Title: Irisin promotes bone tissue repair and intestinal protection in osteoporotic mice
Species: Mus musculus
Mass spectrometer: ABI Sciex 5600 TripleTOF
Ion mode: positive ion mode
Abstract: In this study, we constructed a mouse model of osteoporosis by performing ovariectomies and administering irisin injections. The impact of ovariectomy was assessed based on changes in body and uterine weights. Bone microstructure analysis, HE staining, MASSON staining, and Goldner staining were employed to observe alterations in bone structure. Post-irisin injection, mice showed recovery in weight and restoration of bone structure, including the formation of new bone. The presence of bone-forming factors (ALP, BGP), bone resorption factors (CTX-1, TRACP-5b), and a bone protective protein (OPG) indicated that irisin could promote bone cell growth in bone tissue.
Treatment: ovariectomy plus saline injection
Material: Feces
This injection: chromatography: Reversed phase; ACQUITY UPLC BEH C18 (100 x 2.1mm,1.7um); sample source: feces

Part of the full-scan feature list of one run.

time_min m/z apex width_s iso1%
6.12 429.2401 3.1e6 7 27
6.12 607.4122 1.8e6 7 91
6.12 140.0681 1.8e6 15 -
6.12 87.0637 1.4e6 6 -
6.13 400.3419 2.2e6 5 24
6.13 411.2650 1.9e6 7 52
6.13 781.5572 1.8e6 8 -
6.13 437.3050 1.0e6 13 -
6.19 81.0704 6.6e6 4 -
6.19 494.3242 3.3e6 8 31
6.19 248.1484 1.1e6 13 -
6.20 397.3103 1.5e6 13 -
6.23 317.2111 1.8e6 8 23
6.24 313.2736 3.4e6 6 18
6.24 478.2926 2.5e6 5 22
6.24 331.2841 1.8e6 9 -
6.25 415.3207 2.8e6 12 30
6.25 616.3459 2.0e6 8 36
6.25 110.5219 1.1e6 8 -
6.26 439.3209 3.1e6 7 33
6.28 417.2964 1.3e6 6 -
6.28 102.5357 1.1e6 10 -
6.30 426.3580 1.1e6 4 -
6.33 399.3260 1.1e6 18 25
6.36 110.5219 1.5e6 8 -
6.38 469.2941 2.9e6 11 27
6.39 255.2320 9.7e6 11 17
6.39 410.2327 2.4e6 6 27
6.39 237.2213 2.2e6 11 18
6.39 269.2112 1.4e6 18 -
6.41 313.2374 2.6e6 8 22
6.41 113.9639 2.0e6 130 -
6.43 225.1850 1.0e6 10 -
6.44 154.9902 4.9e6 137 -
6.45 309.2062 1.0e6 13 -
6.46 457.3670 1.2e6 6 28
6.47 110.5219 1.9e6 6 -
6.47 321.2425 1.8e6 26 -
6.47 97.5148 1.0e6 137 -
6.48 89.5072 4.6e6 172 -
